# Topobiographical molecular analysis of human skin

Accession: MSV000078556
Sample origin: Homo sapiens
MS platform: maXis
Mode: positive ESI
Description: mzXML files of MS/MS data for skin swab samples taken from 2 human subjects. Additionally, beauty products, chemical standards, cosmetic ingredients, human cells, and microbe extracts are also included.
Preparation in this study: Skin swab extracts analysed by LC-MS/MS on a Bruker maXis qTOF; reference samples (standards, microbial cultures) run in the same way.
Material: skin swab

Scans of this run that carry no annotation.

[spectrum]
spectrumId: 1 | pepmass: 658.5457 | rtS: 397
Product m/z  rel_int
-------------------------
117.089      0.22
133.087      0.33
157.100      0.14
166.092      0.14
177.114      0.27
215.176      0.16
215.962      0.15
221.137      0.19
233.149      0.16
271.265      0.31
295.692      0.14
309.193      0.14
315.288      0.15
395.905      0.14
409.229      0.15
451.313      0.17
451.353      0.17
459.276      0.26
469.316      0.17
470.326      0.15
488.441      0.15
561.397      0.93
562.409      0.26
627.876      0.15
641.481      1.00
642.484      0.57
643.493      0.20
656.925      0.15

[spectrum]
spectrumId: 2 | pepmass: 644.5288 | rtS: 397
Product m/z  rel_int
-------------------------
133.085      0.44
134.090      0.25
146.093      0.16
170.100      0.15
170.991      0.15
172.124      0.16
177.115      0.52
213.225      0.20
221.138      0.30
256.149      0.18
257.246      0.16
301.273      0.21
309.184      0.21
315.276      0.20
365.137      0.31
407.336      0.19
408.352      0.15
429.363      0.20
459.286      0.27
461.290      0.27
561.396      0.28
562.394      0.36
627.466      1.00
628.463      0.39
640.418      0.18
641.381      0.17
641.479      0.33
642.490      0.28

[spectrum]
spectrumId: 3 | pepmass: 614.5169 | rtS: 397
Product m/z  rel_int
-------------------------
113.133      0.09
133.085      0.18
134.090      0.06
145.016      0.08
175.097      0.06
177.111      0.22
189.040      0.08
189.116      0.06
207.057      0.07
221.137      0.14
251.077      0.17
265.162      0.15
271.262      0.22
315.289      0.08
327.191      0.07
384.212      0.06
415.255      0.32
416.256      0.08
445.270      0.08
449.265      0.06
494.802      0.06
515.341      0.06
553.429      0.08
596.445      0.08
597.456      1.00
598.463      0.57
599.458      0.10
600.466      0.10

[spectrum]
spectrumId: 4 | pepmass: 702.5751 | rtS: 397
Product m/z  rel_int
-------------------------
117.091      0.32
119.087      0.16
133.087      0.33
163.073      0.46
177.115      0.28
183.213      0.28
190.999      0.18
221.141      0.25
227.128      0.31
231.050      0.18
271.262      0.25
283.268      0.20
311.940      0.16
326.303      0.17
337.100      0.23
343.151      0.35
361.260      0.16
362.736      0.17
365.136      0.96
377.202      0.16
439.337      0.18
503.312      0.31
504.798      0.17
631.478      0.16
641.478      0.17
667.336      0.18
685.511      1.00
686.512      0.88

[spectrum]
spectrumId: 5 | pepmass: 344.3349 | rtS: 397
Product m/z  rel_int
-------------------------
88.077       0.06
97.103       0.07
105.034      0.61
106.038      0.10
106.086      0.81
107.089      0.12
125.137      0.05
135.107      0.05
140.002      0.05
145.100      0.06
163.076      1.00
164.080      0.23
183.156      0.06
189.118      0.06
197.047      0.09
201.109      0.06
213.093      0.06
213.968      0.05
224.074      0.06
261.092      0.06
271.238      0.06
283.263      0.69
284.263      0.16
291.278      0.07
301.141      0.04
323.679      0.06
326.314      0.06
327.309      0.07

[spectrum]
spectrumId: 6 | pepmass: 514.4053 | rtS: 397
Product m/z  rel_int
-------------------------
133.084      0.15
144.075      0.12
166.087      0.09
176.951      0.09
177.109      0.13
205.093      0.11
219.208      0.14
224.059      0.09
227.127      0.09
232.137      0.09
241.199      0.09
265.162      0.10
274.167      0.09
292.776      0.10
406.255      0.12
414.761      0.31
417.237      0.23
495.384      0.36
496.347      0.11
496.388      0.19
497.344      0.12
505.863      0.99
506.360      0.73
506.864      0.16
508.336      0.38
508.837      0.38
509.351      0.18
512.414      1.00

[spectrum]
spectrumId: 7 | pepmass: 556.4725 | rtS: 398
Product m/z  rel_int
-------------------------
111.114      0.04
133.087      0.20
134.089      0.05
155.098      0.04
169.195      0.05
177.113      0.20
178.114      0.04
213.221      0.05
221.137      0.06
257.246      0.15
265.162      0.08
266.177      0.04
283.177      0.06
295.693      0.04
296.195      0.03
301.274      0.12
302.279      0.04
309.192      0.08
315.294      0.05
353.219      0.05
371.228      0.15
458.782      0.05
539.415      1.00
540.417      0.32
541.421      0.08
549.868      0.05
553.432      0.06
554.442      0.05

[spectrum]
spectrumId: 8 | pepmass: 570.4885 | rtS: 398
Product m/z  rel_int
-------------------------
98.069       0.03
113.137      0.03
133.084      0.14
177.111      0.13
183.215      0.04
199.154      0.04
217.106      0.03
221.136      0.17
243.147      0.04
271.265      0.07
272.269      0.05
283.183      0.05
309.192      0.05
315.288      0.06
316.283      0.03
327.201      0.04
359.312      0.04
371.230      0.19
372.232      0.08
452.765      0.03
495.417      0.03
537.999      0.03
551.412      0.04
553.432      1.00
554.433      0.40
555.443      0.07
557.242      0.04
568.887      0.03

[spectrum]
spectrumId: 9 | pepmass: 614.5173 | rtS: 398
Product m/z  rel_int
-------------------------
133.085      0.23
155.113      0.09
177.112      0.20
219.138      0.09
221.137      0.17
229.066      0.09
233.071      0.18
237.156      0.14
265.166      0.14
271.264      0.19
283.177      0.11
315.211      0.10
316.292      0.15
318.205      0.09
337.108      0.23
371.228      0.09
386.902      0.11
397.244      0.09
415.255      0.48
416.261      0.13
472.335      0.09
490.781      0.10
553.436      0.09
595.377      0.11
597.458      1.00
598.459      0.60
599.455      0.15
612.911      0.09

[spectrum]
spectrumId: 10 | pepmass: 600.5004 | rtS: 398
Product m/z  rel_int
-------------------------
98.985       0.15
133.087      0.27
162.141      0.16
169.196      0.17
177.113      0.42
183.073      0.16
257.253      0.21
265.165      0.33
276.169      0.16
278.069      0.16
298.757      0.19
301.285      0.24
302.275      0.21
317.705      0.16
341.282      0.16
365.134      0.39
411.291      0.20
415.251      0.32
416.255      0.19
503.317      0.20
517.364      0.27
518.374      0.45
583.442      1.00
584.440      0.33
593.909      0.16
594.946      0.16
597.459      0.22
598.474      0.19

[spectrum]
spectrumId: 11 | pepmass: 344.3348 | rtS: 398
Product m/z  rel_int
-------------------------
105.034      0.57
106.036      0.07
106.086      0.20
137.135      0.04
149.130      0.04
162.968      0.04
163.076      1.00
164.080      0.20
175.010      0.08
196.094      0.06
199.033      0.06
211.150      0.04
211.199      0.04
240.221      0.04
253.145      0.04
259.106      0.03
283.261      0.08
284.270      0.04
286.951      0.04
287.142      0.07
289.699      0.05
326.166      0.04
326.312      0.05
327.327      0.04
335.190      0.04
341.721      0.05
342.267      0.06

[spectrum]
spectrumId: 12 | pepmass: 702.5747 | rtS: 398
Product m/z  rel_int
-------------------------
105.034      0.19
120.089      0.11
133.088      0.20
163.077      0.18
164.079      0.18
177.117      0.24
183.209      0.33
185.104      0.10
221.137      0.29
265.167      0.14
271.264      0.11
315.292      0.13
343.159      0.21
344.151      0.17
345.120      0.10
365.137      0.91
503.305      0.12
504.323      0.11
521.395      0.10
535.415      0.10
587.419      0.39
605.421      1.00
606.423      0.42
607.420      0.11
655.454      0.12
685.508      0.88
686.508      0.24
700.433      0.15

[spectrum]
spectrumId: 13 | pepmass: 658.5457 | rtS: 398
Product m/z  rel_int
-------------------------
133.085      0.30
177.112      0.20
193.007      0.08
213.164      0.11
221.138      0.16
222.141      0.08
233.075      0.17
266.177      0.11
271.262      0.14
337.104      0.13
353.219      0.10
365.138      0.16
371.231      0.10
372.226      0.11
459.278      0.28
460.279      0.13
461.298      0.09
471.316      0.12
482.381      0.09
495.344      0.10
543.384      0.29
561.395      0.95
562.404      0.29
641.486      1.00
642.486      0.44
643.492      0.12
644.439      0.08
656.484      0.11

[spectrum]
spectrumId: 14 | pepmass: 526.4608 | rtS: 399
Product m/z  rel_int
-------------------------
133.084      0.11
177.113      0.11
221.137      0.07
227.237      0.03
271.263      0.14
315.285      0.11
316.292      0.03
327.203      0.29
328.206      0.05
507.369      0.06
509.404      1.00
510.355      0.03
510.408      0.28
511.415      0.05

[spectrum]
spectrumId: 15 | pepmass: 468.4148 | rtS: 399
Product m/z  rel_int
-------------------------
117.088      0.03
133.086      0.24
169.193      0.05
177.112      0.20
213.224      0.09
221.140      0.11
239.148      0.05
257.248      0.22
258.251      0.04
265.166      0.05
283.176      0.30
284.179      0.07
301.271      0.06
302.278      0.04
321.258      0.04
348.723      0.03
362.223      0.06
362.716      0.03
363.309      0.05
407.335      0.06
451.362      1.00
452.366      0.37
453.369      0.08
461.831      0.03
466.387      0.03

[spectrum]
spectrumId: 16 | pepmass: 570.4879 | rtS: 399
Product m/z  rel_int
-------------------------
127.149      0.04
133.085      0.15
161.115      0.04
177.111      0.13
178.118      0.04
199.132      0.04
221.137      0.08
222.138      0.06
227.123      0.05
243.164      0.04
249.150      0.04
253.214      0.04
265.167      0.09
271.260      0.07
283.173      0.06
309.193      0.06
315.290      0.11
360.320      0.04
371.227      0.40
373.239      0.04
465.378      0.05
466.386      0.06
481.301      0.05
509.417      0.04
553.431      1.00
554.432      0.29
555.426      0.06
560.355      0.04

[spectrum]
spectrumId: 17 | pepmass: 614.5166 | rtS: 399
Product m/z  rel_int
-------------------------
127.150      0.04
133.087      0.14
173.154      0.04
177.110      0.11
178.117      0.06
183.101      0.04
183.212      0.05
199.126      0.04
203.136      0.05
208.162      0.04
219.119      0.06
221.140      0.14
227.242      0.06
263.195      0.04
265.164      0.09
271.262      0.08
272.272      0.07
309.188      0.06
315.287      0.07
322.196      0.04
397.233      0.06
415.253      0.20
553.434      0.09
592.838      0.04
595.382      0.05
597.457      1.00
598.459      0.18
599.461      0.15

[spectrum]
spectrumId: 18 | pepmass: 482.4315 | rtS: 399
Product m/z  rel_int
-------------------------
133.086      0.12
177.113      0.12
183.210      0.05
221.139      0.06
227.235      0.03
239.149      0.04
265.165      0.04
271.263      0.09
283.175      0.55
284.177      0.11
285.181      0.03
315.284      0.05
450.284      0.07
450.787      0.03
461.281      0.04
465.379      1.00
466.380      0.24
467.382      0.06

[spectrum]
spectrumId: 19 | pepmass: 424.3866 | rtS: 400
Product m/z  rel_int
-------------------------
113.131      0.03
117.089      0.04
133.086      0.32
134.086      0.04
177.110      0.11
178.113      0.04
195.123      0.09
213.220      0.06
221.139      0.06
222.138      0.04
239.149      0.42
257.247      0.12
258.254      0.06
267.135      0.03
301.274      0.07
318.194      0.04
363.310      0.07
407.336      1.00
408.338      0.21
409.343      0.05

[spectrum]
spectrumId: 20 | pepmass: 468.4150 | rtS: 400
Product m/z  rel_int
-------------------------
126.041      0.06
133.085      0.30
135.098      0.07
155.097      0.11
169.194      0.07
175.097      0.06
177.110      0.20
195.122      0.09
199.124      0.18
213.214      0.06
221.137      0.13
239.146      0.09
257.248      0.12
258.249      0.07
265.164      0.11
283.176      0.47
284.176      0.15
301.277      0.10
327.208      0.06
362.223      0.14
362.722      0.09
370.734      0.07
371.743      0.06
407.331      0.08
425.717      0.06
451.362      1.00
452.368      0.31
462.331      0.06

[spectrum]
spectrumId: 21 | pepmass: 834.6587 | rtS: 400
Product m/z  rel_int
-------------------------
125.002      0.12
133.086      0.32
178.162      0.11
189.047      0.11
265.163      0.12
266.178      0.13
271.258      0.18
276.014      0.11
280.125      0.13
283.266      0.11
284.139      0.11
309.205      0.17
317.202      0.12
366.149      0.11
396.242      0.14
575.224      0.11
586.629      0.11
605.893      0.11
636.372      0.12
641.494      0.12
719.470      0.11
737.498      0.40
738.506      0.20
751.396      0.11
755.488      0.11
784.195      0.11
817.588      1.00
818.597      0.43

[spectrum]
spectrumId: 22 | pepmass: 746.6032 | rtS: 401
Product m/z  rel_int
-------------------------
131.073      0.09
133.086      0.17
134.088      0.08
161.115      0.05
175.096      0.11
177.114      0.27
221.137      0.17
265.163      0.12
271.262      0.06
309.189      0.13
315.287      0.09
353.221      0.08
371.227      0.06
384.773      0.05
441.267      0.09
485.297      0.06
547.340      0.15
641.488      0.08
649.452      0.58
650.451      0.20
651.453      0.09
652.450      0.08
693.440      0.06
729.534      1.00
730.538      0.42
731.542      0.22
743.485      0.08
744.962      0.05

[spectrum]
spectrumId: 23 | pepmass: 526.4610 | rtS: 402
Product m/z  rel_int
-------------------------
113.134      0.03
133.087      0.18
161.119      0.04
177.114      0.10
183.211      0.09
184.215      0.04
221.138      0.10
265.162      0.04
271.257      0.04
283.175      0.03
315.294      0.04
316.294      0.04
327.202      0.45
328.204      0.09
509.403      1.00
510.408      0.27
511.412      0.09

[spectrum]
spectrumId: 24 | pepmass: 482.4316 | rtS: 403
Product m/z  rel_int
-------------------------
133.086      0.09
177.113      0.10
183.210      0.04
195.123      0.05
221.135      0.06
239.147      0.04
265.165      0.08
271.262      0.08
283.175      0.63
284.174      0.06
315.285      0.06
384.235      0.05
465.379      1.00
466.384      0.28
467.390      0.03

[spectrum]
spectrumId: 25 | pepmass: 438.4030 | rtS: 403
Product m/z  rel_int
-------------------------
133.085      0.17
143.105      0.03
151.095      0.05
177.113      0.19
183.210      0.05
195.123      0.03
220.178      0.04
221.136      0.06
229.247      0.03
239.149      0.77
240.150      0.10
261.169      0.03
271.267      0.05
278.918      0.03
291.200      0.03
303.220      0.03
307.188      0.03
315.286      0.07
345.164      0.04
377.326      0.04
406.244      0.03
421.352      1.00
422.355      0.26
422.678      0.03
423.359      0.04

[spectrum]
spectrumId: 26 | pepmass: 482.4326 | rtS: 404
Product m/z  rel_int
-------------------------
113.132      0.03
133.085      0.23
155.093      0.04
177.113      0.17
183.209      0.03
195.122      0.09
199.132      0.03
221.138      0.09
227.236      0.04
265.165      0.03
271.264      0.07
283.176      0.68
284.174      0.08
315.286      0.04
421.347      0.03
465.378      1.00
466.383      0.28
467.382      0.06

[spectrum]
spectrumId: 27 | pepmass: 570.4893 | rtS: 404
Product m/z  rel_int
-------------------------
133.085      0.17
177.111      0.14
183.210      0.05
219.126      0.03
221.136      0.06
265.167      0.08
271.262      0.08
283.173      0.04
309.189      0.05
315.288      0.07
327.200      0.05
371.227      0.36
372.228      0.11
465.373      0.03
529.378      0.04
553.431      1.00
554.434      0.23
555.441      0.13

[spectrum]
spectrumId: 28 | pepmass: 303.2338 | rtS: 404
Product m/z  rel_int
-------------------------
90.027       0.04
107.084      0.05
111.115      0.04
113.138      0.04
117.017      0.04
121.104      0.04
127.964      0.03
135.026      0.04
145.086      1.00
146.090      0.11
147.090      0.04
148.109      0.04
151.152      0.04
155.073      0.03
159.141      0.03
173.080      0.08
191.095      0.04
201.150      0.27
203.022      0.05
205.204      0.03
208.090      0.05
219.164      0.07
220.169      0.03
241.156      0.04
247.156      0.07
277.141      0.04
301.291      0.06

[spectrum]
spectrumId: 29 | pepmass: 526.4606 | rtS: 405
Product m/z  rel_int
-------------------------
127.149      0.03
133.086      0.19
177.113      0.15
183.210      0.03
221.139      0.08
271.264      0.04
283.173      0.04
315.288      0.04
327.202      0.57
328.207      0.09
509.404      1.00
510.407      0.30
511.410      0.09

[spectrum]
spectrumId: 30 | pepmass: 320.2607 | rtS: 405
Product m/z  rel_int
-------------------------
89.023       0.03
112.983      0.04
137.137      0.04
145.021      0.04
145.086      1.00
146.089      0.15
163.151      0.03
191.091      0.03
192.097      0.03
201.148      0.54
202.150      0.04
219.160      0.04
230.145      0.03
237.107      0.03
247.148      0.06
255.208      0.03
266.123      0.04
287.237      0.04
294.162      0.04
303.214      0.11
318.203      0.18
318.710      0.12
